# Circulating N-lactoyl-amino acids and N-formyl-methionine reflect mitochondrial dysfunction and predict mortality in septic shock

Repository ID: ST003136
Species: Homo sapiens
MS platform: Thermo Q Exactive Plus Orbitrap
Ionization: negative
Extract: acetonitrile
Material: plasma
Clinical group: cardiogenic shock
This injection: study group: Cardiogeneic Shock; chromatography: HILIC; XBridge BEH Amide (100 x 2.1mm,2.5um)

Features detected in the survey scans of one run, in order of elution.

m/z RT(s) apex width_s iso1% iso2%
143.035 120 3.4e4 12 - -
537.251 120 3.3e4 24 - -
225.113 120 3.1e4 20 - -
151.040 121 4.5e5 23 - -
215.092 121 5.5e4 23 - -
135.895 121 5.2e4 25 - -
163.051 121 3.9e4 8 - -
412.985 123 7.7e4 5 - -
410.987 123 7.6e4 6 - -
207.994 123 5.6e4 10 - -
351.020 123 4.1e4 6 - -
353.018 123 3.8e4 6 - -
871.690 123 3.0e4 18 - -
393.969 124 1.6e5 7 - -
287.705 124 5.3e4 13 - -
240.972 124 4.7e4 7 - -
242.970 124 4.6e4 7 - -
336.969 124 3.8e4 7 - -
334.971 124 2.9e4 7 - -
885.550 125 2.8e5 11 52 19
331.655 125 1.5e5 13 - -
329.657 125 1.3e5 12 - -
222.765 125 1.1e5 18 - -
169.850 125 8.6e4 20 - -
333.653 125 7.6e4 12 - -
167.851 125 6.9e4 18 - -
241.767 125 6.4e4 13 - -
115.045 125 6.3e4 16 - -
285.708 125 6.0e4 12 - -
314.176 125 5.6e4 32 - -
283.710 125 3.0e4 5 - -
189.004 126 2.4e5 14 - -
218.896 126 9.7e4 12 - -
331.130 126 9.1e4 34 - -
371.609 126 8.4e4 11 - -
555.254 126 5.2e4 14 - -
182.840 126 4.8e4 13 - -
857.519 126 4.5e4 10 - -
392.289 126 3.3e4 31 - -
444.052 126 3.0e4 13 - -
101.025 127 4.9e5 4 - -
563.992 127 4.3e5 13 24 32
180.827 127 3.2e5 12 - -
561.994 127 3.1e5 13 22 -
179.844 127 1.6e5 16 - -
93.035 127 1.5e5 30 - -
571.039 127 1.5e5 13 - -
158.845 127 1.1e5 11 - -
162.841 127 1.1e5 10 - -
224.763 127 9.6e4 18 - -
411.056 127 9.2e4 16 - -
373.982 127 8.9e4 14 - -
198.799 127 7.9e4 11 - -
622.252 127 7.1e4 14 34 96
114.986 127 6.2e4 16 - -
317.099 127 6.1e4 12 - -
228.954 127 5.5e4 13 - -
220.894 127 5.0e4 10 - -
205.901 127 4.9e4 10 - -
557.252 127 4.7e4 14 - -
563.205 127 4.4e4 10 - -
152.043 127 4.4e4 22 - -
417.053 127 4.0e4 17 - -
120.909 127 3.9e4 16 - -
561.207 127 3.6e4 12 - -
162.920 127 3.4e4 12 - -
347.050 127 3.4e4 11 - -
196.801 127 3.3e4 8 - -
411.157 127 3.1e4 6 - -
176.905 127 3.0e4 8 - -
182.825 129 6.8e5 11 - -
337.004 129 4.5e5 13 11 99
115.004 129 3.8e5 12 - -
184.823 129 3.2e5 11 - -
160.843 129 2.3e5 10 - -
127.040 129 1.8e5 20 - -
296.686 129 1.4e5 11 - -
243.765 129 1.2e5 14 - -
413.054 129 9.1e4 17 - -
375.979 129 9.0e4 12 - -
600.271 129 8.2e4 14 33 107
268.930 129 5.6e4 13 - -
245.764 129 5.4e4 13 - -
678.157 129 4.7e4 11 - -
179.867 129 4.3e4 7 - -
200.797 129 4.1e4 11 - -
207.051 129 3.6e4 25 - -
160.922 129 3.6e4 12 - -
415.054 129 3.2e4 16 - -
574.252 130 6.3e5 14 28 95
375.605 130 4.1e5 13 - -
373.607 130 2.8e5 13 - -
377.603 130 2.5e5 13 - -
181.842 130 1.5e5 17 - -
573.037 130 1.5e5 13 24 -
294.688 130 1.3e5 10 - -
598.251 130 9.9e4 14 28 95
602.286 130 7.6e4 14 31 -
177.870 130 7.1e4 10 - -
298.685 130 6.4e4 11 - -
270.928 130 5.9e4 13 - -
216.898 130 5.7e4 10 - -
292.691 130 4.9e4 11 - -
327.660 130 4.6e4 11 - -
226.956 130 4.4e4 10 - -
175.872 130 4.0e4 7 - -
118.911 130 3.6e4 16 - -
72.993 131 6.8e5 17 - -
100.004 131 4.4e5 14 - -
122.033 131 1.8e5 20 - -
176.850 131 7.4e4 16 - -
301.683 131 6.2e4 14 - -
220.767 131 5.0e4 19 - -
349.048 131 4.4e4 12 - -
572.043 131 3.3e4 11 - -
232.975 132 4.2e5 12 8 -
230.977 132 3.8e5 10 6 -
178.847 132 6.8e4 14 - -
194.057 132 5.6e4 12 - -
78.895 132 5.1e4 12 - -
248.768 132 3.8e4 13 - -
604.282 133 9.7e4 14 - -
161.009 133 8.9e4 14 - -
257.078 133 6.1e4 16 - -
579.987 133 5.9e4 10 - -
113.061 133 5.9e4 24 - -
577.990 133 4.7e4 8 - -
600.331 133 4.5e4 32 - -
628.362 133 3.5e4 28 - -
171.848 133 3.2e4 16 - -
273.972 135 2.4e5 10 12 99
303.681 135 6.5e4 16 - -
115.015 135 4.2e4 18 - -
253.083 135 3.3e4 8 - -
399.066 135 3.2e4 6 - -
254.623 136 1.9e5 17 - -
244.968 136 1.8e5 8 - -
246.966 136 1.7e5 8 - -
135.045 136 1.5e5 18 - -
91.056 136 1.0e5 17 - -
197.057 136 9.1e4 13 - -
105.038 136 8.5e4 20 - -
279.035 136 5.3e4 10 - -
321.002 137 6.4e4 7 - -
319.005 137 5.4e4 8 - -
281.033 137 4.9e4 8 - -
528.309 137 3.4e4 30 - -
482.068 138 5.4e5 41 27 33
134.895 138 4.0e5 7 - -
136.892 138 1.5e5 6 - -
113.036 138 1.4e5 13 - -
582.341 138 9.3e4 13 31 -
139.051 138 8.0e4 11 - -
183.027 138 5.5e4 16 - -
135.895 138 5.0e4 5 - -
209.103 138 4.5e4 12 - -
194.997 139 5.6e5 16 6 -
106.044 139 1.1e5 17 - -
198.114 139 9.7e4 31 - -
143.046 139 9.7e4 11 - -
526.294 139 9.2e4 16 42 -
562.334 139 8.6e4 24 - -
566.347 139 4.7e4 19 - -
140.986 139 4.7e4 16 - -
436.284 139 3.8e4 13 - -
551.347 139 3.1e4 18 - -
124.040 141 3.4e5 18 7 -
475.328 141 1.3e5 10 31 -
166.099 141 7.3e4 11 - -
504.309 141 5.0e4 24 - -
178.815 141 4.4e4 8 - -
506.324 141 3.8e4 22 - -
313.079 141 3.7e4 39 - -
173.036 141 3.5e4 17 - -
176.817 141 3.5e4 6 - -
554.311 141 3.2e4 15 - -
73.017 141 3.0e4 22 - -
78.959 141 2.9e4 16 - -
524.278 142 7.0e5 13 32 -
199.109 142 2.8e5 11 12 -
150.056 142 2.0e5 22 - -
174.044 142 1.6e5 21 - -
223.134 142 1.5e5 17 13 -
580.326 142 1.2e5 13 34 -
596.358 142 1.0e5 11 29 -
167.083 142 9.2e4 14 - -
557.355 142 8.3e4 26 - -
554.302 142 6.6e4 30 - -
239.079 142 5.1e4 11 - -
535.316 142 5.0e4 29 - -
576.330 142 4.3e4 17 - -
435.252 142 3.9e4 17 - -
243.018 142 3.7e4 14 - -
162.056 142 3.6e4 18 - -
94.030 142 3.0e4 14 - -
174.056 143 7.3e5 21 10 -
556.326 143 6.8e5 16 - -
552.331 143 2.6e5 30 37 -
129.019 143 2.2e5 22 - -
530.302 143 1.7e5 13 29 28
541.335 143 9.0e4 26 - -
259.130 143 7.9e4 13 - -
636.350 143 6.2e4 16 - -
502.295 143 5.6e4 19 49 -
275.056 143 4.8e4 11 - -
491.240 143 4.0e4 13 - -
566.384 143 3.9e4 17 - -
181.054 143 3.9e4 8 - -
218.046 143 3.6e4 25 - -
762.456 143 3.6e4 11 - -
699.400 143 2.9e4 8 - -
480.310 144 5.4e5 25 26 4
409.236 144 1.2e5 13 18 -
160.040 144 7.0e4 16 - -
540.365 144 6.7e4 23 28 -
235.086 144 4.2e4 11 - -
638.330 144 3.2e4 12 - -
466.293 144 3.2e4 13 - -
130.066 145 4.6e5 21 - -
180.013 145 3.3e4 10 - -
279.109 145 3.0e4 11 - -
143.021 145 3.0e4 40 - -
478.294 147 4.5e5 19 27 -
309.055 148 3.0e4 13 - -
195.049 149 2.3e5 18 - -
98.967 149 9.6e4 6 - -
143.916 149 6.4e4 11 - -
289.106 149 4.5e4 15 - -
96.970 150 2.5e5 6 - -
263.044 150 2.3e5 7 - -
526.315 150 1.6e5 22 31 -
169.123 150 1.1e5 24 - -
265.041 150 7.8e4 9 - -
135.030 150 4.9e4 26 - -
165.019 150 4.2e4 41 - -
498.263 150 3.7e4 20 - -
111.045 150 3.0e4 50 - -
452.279 152 8.3e5 20 23 4
476.278 152 7.7e5 20 27 -
175.985 152 7.6e5 9 4 9
145.051 152 3.9e5 11 - -
236.093 152 3.8e5 11 11 -
132.075 152 2.3e5 22 12 -
512.269 152 2.1e5 9 34 -
85.066 152 1.5e5 10 - -
106.059 152 1.2e5 15 - -
181.051 152 9.6e4 26 - -
277.156 152 8.5e4 17 - -
287.089 152 6.8e4 10 - -
187.024 152 6.0e4 11 - -
283.119 152 5.3e4 9 - -
195.139 152 5.3e4 24 - -
337.119 152 5.2e4 11 - -
341.124 152 5.1e4 20 - -
213.070 152 5.1e4 15 - -
227.093 152 5.1e4 14 - -
239.129 152 5.0e4 23 - -
126.056 152 4.5e4 10 - -
199.062 152 4.3e4 12 - -
450.263 152 4.3e4 21 - -
474.149 152 4.1e4 17 - -
123.045 152 4.1e4 27 - -
148.077 152 3.8e4 18 - -
153.056 152 3.8e4 49 - -
179.056 152 3.6e4 21 - -
135.096 152 3.6e4 11 - -
283.167 152 3.1e4 10 - -
147.066 152 3.1e4 15 - -
161.969 152 2.9e4 11 - -
216.065 152 2.9e4 10 - -
153.019 152 2.9e4 9 - -
343.140 152 2.9e4 21 - -
85.005 153 8.6e5 86 - -
149.028 153 6.3e5 4 - -
111.020 153 3.3e5 11 - -
206.082 153 3.0e5 14 15 -
192.067 153 2.8e5 14 - -
227.067 153 2.5e5 10 - -
71.050 153 2.2e5 17 - -
175.098 153 2.0e5 9 - -
145.087 153 1.9e5 10 - -
212.012 153 1.4e5 14 - -
181.087 153 1.2e5 11 - -
285.207 153 1.0e5 15 - -
256.629 153 9.9e4 9 - -
319.140 153 9.8e4 19 - -
199.098 153 9.7e4 16 - -
203.129 153 8.6e4 17 - -
195.066 153 8.3e4 10 - -
166.039 153 6.7e4 7 - -
180.067 153 6.6e4 11 - -
156.001 153 6.6e4 30 - -
215.057 153 5.4e4 14 - -
179.035 153 5.4e4 16 - -
287.612 153 5.3e4 11 - -
185.013 153 4.1e4 11 - -
81.991 153 3.7e4 10 - -
127.015 153 2.9e4 69 - -
103.004 154 6.4e5 21 - -
103.015 154 5.5e5 9 - -
229.073 154 4.3e5 11 12 -
99.007 154 3.0e5 16 - -
95.980 154 2.5e5 12 - -
144.057 154 2.1e5 11 - -
88.004 154 2.0e5 11 - -
117.929 154 2.0e5 19 - -
96.978 154 1.8e5 10 - -
97.030 154 1.7e5 16 - -
179.038 154 1.6e5 53 - -
182.032 154 1.6e5 15 - -
295.112 154 1.3e5 9 - -
169.087 154 9.0e4 15 - -
120.017 154 8.3e4 12 - -
261.044 154 7.1e4 9 - -
186.077 154 7.1e4 15 - -
278.041 154 6.8e4 12 - -
197.994 154 6.5e4 11 - -
474.262 154 5.7e4 17 - -
319.191 154 5.6e4 12 - -
213.086 154 5.4e4 7 - -
194.940 154 4.7e4 9 - -
503.323 154 4.7e4 17 - -
130.059 154 4.5e4 11 - -
191.002 154 4.3e4 9 - -
241.217 154 4.2e4 12 - -
112.015 154 4.0e4 20 - -
198.992 154 3.9e4 12 - -
186.114 154 3.5e4 12 - -
128.072 154 3.4e4 23 - -
209.046 155 9.2e5 14 10 -
170.082 155 8.6e5 11 9 -
76.970 155 6.7e5 12 - -
196.994 155 5.6e5 11 - -
244.065 155 5.2e5 11 - -
283.264 155 5.1e5 12 19 -
154.947 155 4.1e5 11 - -
157.087 155 3.6e5 12 8 -
176.984 155 3.4e5 12 - -
173.957 155 3.2e5 10 15 -
265.108 155 3.0e5 11 15 -
498.063 155 3.0e5 16 26 45
355.072 155 2.1e5 14 - -
232.979 155 2.1e5 10 - -
174.955 155 2.0e5 10 - -
181.009 155 1.9e5 14 - -
446.291 155 1.9e5 14 31 -
121.066 155 1.9e5 10 - -
202.109 155 1.8e5 14 - -
172.098 155 1.7e5 14 - -
253.108 155 1.6e5 12 - -
389.092 155 1.5e5 11 - -
254.961 155 1.4e5 10 - -
497.276 155 1.4e5 15 23 -
232.925 155 1.4e5 7 - -
328.162 155 1.1e5 9 - -
166.984 155 1.1e5 15 - -
246.981 155 1.1e5 12 - -
195.114 155 9.8e4 12 - -
305.126 155 9.6e4 14 - -
198.966 155 9.3e4 11 - -
315.136 155 9.3e4 11 - -
138.020 155 9.2e4 14 - -
247.059 155 8.8e4 11 - -
159.066 155 8.4e4 15 - -
200.986 155 8.2e4 11 - -
163.040 155 7.8e4 14 - -
187.098 155 7.8e4 23 - -
283.192 155 7.8e4 16 - -
537.251 155 7.6e4 36 - -
433.281 155 7.2e4 15 - -
197.093 155 7.1e4 17 - -
128.010 155 7.0e4 15 - -
144.067 155 6.8e4 16 - -
469.227 155 6.3e4 9 - -
317.124 155 5.5e4 10 - -
179.071 155 5.2e4 11 - -
175.051 155 5.0e4 26 - -
152.027 155 4.9e4 11 - -
775.680 155 4.8e4 11 - -
190.051 155 4.6e4 15 - -
314.082 155 4.6e4 16 - -
185.046 155 4.5e4 19 - -
155.947 155 4.4e4 7 - -
511.218 155 4.4e4 19 - -
221.030 155 4.0e4 7 - -
77.970 155 4.0e4 11 - -
471.242 155 3.9e4 10 - -
309.207 155 3.9e4 15 - -
78.967 155 3.8e4 7 - -
213.078 155 3.7e4 89 - -
139.040 155 3.7e4 27 - -
475.162 155 3.6e4 10 - -
310.141 155 3.5e4 20 - -
141.056 155 3.4e4 20 - -
297.171 155 3.3e4 18 - -
269.139 155 3.2e4 11 - -
316.167 155 3.1e4 11 - -
113.024 157 7.5e5 25 6 -
218.031 157 4.0e5 17 - -
127.999 157 3.4e5 16 - -
